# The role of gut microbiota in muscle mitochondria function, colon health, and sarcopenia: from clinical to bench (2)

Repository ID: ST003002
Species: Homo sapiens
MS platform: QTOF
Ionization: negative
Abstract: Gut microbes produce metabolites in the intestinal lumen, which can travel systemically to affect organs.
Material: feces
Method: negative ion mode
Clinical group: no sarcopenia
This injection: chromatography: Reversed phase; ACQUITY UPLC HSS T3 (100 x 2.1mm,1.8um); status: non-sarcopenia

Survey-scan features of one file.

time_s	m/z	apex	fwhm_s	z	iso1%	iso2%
167	137.061	2.9e4	3	1	6	-
167	181.051	2.4e4	3	1	8	-
167	341.892	4.0e3	3	1	9	98
167	363.108	1.7e3	2	-	-	-
167	95.051	1.7e3	3	-	-	-
167	226.036	1.4e3	3	-	-	-
170	121.029	5.4e3	4	1	8	-
170	165.020	3.6e3	4	-	-	-
171	223.061	1.9e3	3	-	-	-
172	219.847	3.9e3	76	-	-	-
173	164.837	1.5e3	113	-	-	-
175	221.845	2.5e3	77	-	-	-
178	255.822	2.4e3	72	-	-	-
179	160.842	5.8e3	112	-	-	-
179	257.819	2.3e3	72	-	-	-
181	345.920	1.6e3	2	-	-	-
181	343.923	1.6e3	2	-	-	-
182	183.083	6.0e4	3	1	6	1
182	233.086	2.3e4	3	1	7	3
182	139.093	4.6e3	3	-	-	-
182	225.113	2.0e3	3	-	-	-
182	251.095	4.3e3	3	1	11	-
183	654.283	2.6e3	2	1	38	-
183	268.060	2.0e3	3	-	-	-
183	470.194	2.7e4	4	1	20	3
183	533.190	2.3e4	5	1	22	-
183	506.170	1.4e4	5	1	21	24
183	61.989	4.8e3	6	-	-	-
183	398.172	3.3e3	4	1	22	-
183	568.161	3.1e3	6	1	27	12
183	941.393	2.4e3	3	1	53	17
183	977.370	1.5e3	4	1	56	46
183	1004.389	1.3e3	4	1	60	-
184	146.966	1.8e3	8	-	-	-
185	87.046	4.1e4	3	1	3	-
187	151.040	6.4e3	3	1	8	-
187	107.051	2.7e3	3	-	-	-
187	109.030	2.2e3	3	-	-	-
187	311.881	1.4e3	3	-	-	-
190	229.098	2.0e3	3	-	-	-
191	141.868	3.9e3	47	-	-	-
193	143.865	2.6e3	58	-	-	-
195	285.171	4.2e3	3	1	12	-
195	227.092	1.5e3	3	-	-	-
195	234.080	1.3e3	3	-	-	-
197	227.129	1.4e3	3	-	-	-
198	217.108	2.4e3	2	-	-	-
199	181.077	2.7e3	5	1	13	-
199	225.067	7.9e3	4	1	12	-
201	160.842	6.3e3	95	-	-	-
201	311.881	5.5e3	3	-	-	-
201	159.066	1.3e3	4	-	-	-
202	107.051	5.4e4	3	1	5	-
202	162.839	5.8e3	95	-	-	-
202	313.878	4.5e3	3	1	9	28
202	121.029	2.2e3	3	-	-	-
202	139.040	2.1e3	3	-	-	-
202	151.040	1.9e3	2	-	-	-
202	93.035	1.7e3	3	-	-	-
202	164.836	1.6e3	95	-	-	-
202	146.062	3.4e3	3	-	-	-
202	144.045	1.7e3	3	-	-	-
204	299.149	1.6e3	3	-	-	-
204	459.999	1.5e3	3	-	-	-
204	458.002	1.5e3	3	-	-	-
208	287.186	5.4e3	3	1	16	-
208	501.160	1.5e3	2	-	-	-
211	243.124	2.9e4	2	1	10	1
211	190.051	2.2e4	3	1	10	-
211	225.112	1.6e3	5	-	-	-
212	146.062	1.0e4	3	1	10	-
212	144.045	1.4e3	3	-	-	-
212	209.046	1.5e3	11	-	-	-
215	159.066	1.3e4	3	1	6	-
215	115.077	3.3e3	3	-	-	-
216	119.053	1.4e3	23	-	-	-
220	145.087	2.8e3	22	1	10	-
222	227.129	2.6e3	3	-	-	-
222	241.108	2.6e4	3	1	8	-
222	181.087	2.4e3	3	-	-	-
222	365.972	1.3e3	3	-	-	-
225	355.104	1.5e3	3	-	-	-
226	173.082	4.4e3	2	-	-	-
226	311.150	1.7e3	3	-	-	-
228	207.066	1.5e3	3	-	-	-
231	283.155	2.4e3	3	1	18	-
231	231.066	1.3e3	3	-	-	-
232	301.166	9.2e4	2	1	10	1
232	426.030	3.9e3	2	1	20	56
232	364.160	2.5e3	3	1	17	-
232	209.082	4.7e4	3	1	6	1
232	369.923	2.8e3	3	-	-	-
232	371.920	2.6e3	3	-	-	-
232	419.170	1.3e3	2	-	-	-
233	254.067	2.7e3	3	-	-	-
236	402.155	2.3e3	4	1	21	-
236	165.056	8.0e3	3	1	9	-
236	209.949	1.2e3	10	-	-	-
238	368.051	5.9e3	4	1	17	-
240	156.072	5.4e4	3	1	7	1
240	323.160	2.4e3	3	1	16	-
240	98.067	8.1e4	3	1	4	-
240	112.082	6.0e3	3	1	9	-
240	97.060	2.6e3	3	-	-	-
240	316.912	1.6e3	3	-	-	-
240	318.910	1.6e3	3	-	-	-
241	155.065	1.8e3	3	-	-	-
242	329.102	5.4e3	3	1	17	-
242	392.098	3.9e3	3	1	21	-
242	365.079	1.6e3	3	-	-	-
244	220.062	1.2e4	3	1	10	-
244	128.051	2.5e3	3	1	16	-
244	409.139	1.8e3	3	1	22	-
244	349.119	1.4e3	3	-	-	-
244	127.871	1.3e3	4	-	-	-
244	146.061	1.3e3	4	-	-	-
245	204.067	1.1e5	3	1	8	1
245	158.061	8.6e3	3	1	11	-
245	144.045	5.7e3	4	1	9	-
245	328.931	3.9e3	3	1	17	53
245	249.051	2.0e3	3	-	-	-
245	125.874	2.0e3	4	-	-	-
245	130.066	1.8e3	4	-	-	-
245	116.051	1.6e3	4	-	-	-
245	186.056	1.3e3	4	-	-	-
245	174.056	1.3e3	4	-	-	-
247	245.139	1.5e3	3	-	-	-
247	101.061	5.4e4	3	1	4	-
249	402.155	1.4e3	5	-	-	-
253	301.144	3.3e3	3	1	21	-
253	364.139	1.4e3	3	-	-	-
253	337.120	1.3e3	3	-	-	-
255	485.275	3.2e4	2	1	18	3
255	548.270	5.7e3	2	1	24	-
255	521.251	2.3e3	2	1	30	31
255	583.241	1.6e3	3	1	33	-
255	369.191	2.1e3	2	1	22	-
256	101.061	7.8e4	3	1	4	-
257	315.123	7.9e3	3	1	13	-
259	197.808	7.8e3	90	-	-	-
259	243.030	5.2e3	9	1	15	-
260	165.072	2.0e4	3	1	10	-
260	121.082	1.3e4	3	1	7	-
260	209.949	1.8e3	35	-	-	-
261	157.087	1.9e3	33	-	-	-
262	199.805	3.9e3	89	-	-	-
262	307.166	1.4e3	3	-	-	-
264	278.990	1.9e4	3	1	11	7
264	150.002	1.5e3	4	-	-	-
265	235.000	2.0e4	3	1	9	8
265	174.997	4.3e3	3	1	9	-
265	245.139	2.5e3	3	1	12	-
265	187.098	1.3e4	3	1	8	-
265	125.097	1.3e3	3	-	-	-
266	483.259	5.1e3	3	1	22	-
267	337.176	3.6e3	3	1	18	-
267	261.161	3.2e3	3	1	19	-
267	305.150	1.5e3	3	-	-	-
268	495.259	3.1e4	3	1	19	3
268	558.254	3.3e3	3	1	27	-
268	593.226	1.3e3	3	1	28	-
269	195.811	7.0e3	90	-	-	-
269	235.139	4.6e3	3	1	13	-
269	329.102	1.8e3	4	1	20	-
270	121.029	3.1e3	3	-	-	-
270	493.243	1.5e3	3	1	27	-
272	261.161	2.4e3	3	1	16	-
272	337.176	2.3e3	3	1	28	-
272	305.150	1.4e3	3	-	-	-
272	467.264	2.8e3	3	1	28	-
273	319.191	8.4e3	3	1	19	-
275	219.846	5.4e3	37	1	9	-
276	217.048	1.6e3	5	-	-	-
276	271.191	2.8e3	3	1	13	-
276	295.886	1.8e3	3	-	-	-
276	357.158	1.4e3	5	1	26	33
277	91.056	1.2e5	3	1	4	-
277	159.102	5.6e3	21	1	10	-
277	257.819	4.3e3	37	-	-	-
277	135.046	3.9e3	3	-	-	-
277	293.079	2.7e3	3	-	-	-
277	321.181	2.5e3	6	1	23	-
277	317.150	2.0e3	3	-	-	-
277	297.883	1.7e3	4	-	-	-
277	220.023	1.7e3	4	-	-	-
277	221.843	3.3e3	36	-	-	-
278	259.816	1.5e3	37	-	-	-
278	245.139	2.6e3	3	-	-	-
279	255.822	4.4e3	37	-	-	-
280	530.259	3.4e3	3	1	25	-
280	503.240	2.4e3	3	1	29	39
280	527.285	2.2e3	3	1	26	-
281	389.124	2.0e3	3	-	-	-
284	593.335	2.6e5	4	1	28	4
284	656.329	3.3e4	3	1	26	4
284	691.300	6.9e3	4	1	31	11
284	591.317	4.2e3	4	1	31	-
284	629.309	4.1e3	4	1	34	41
284	549.343	2.4e3	4	1	37	-
284	283.118	2.3e3	5	1	19	-
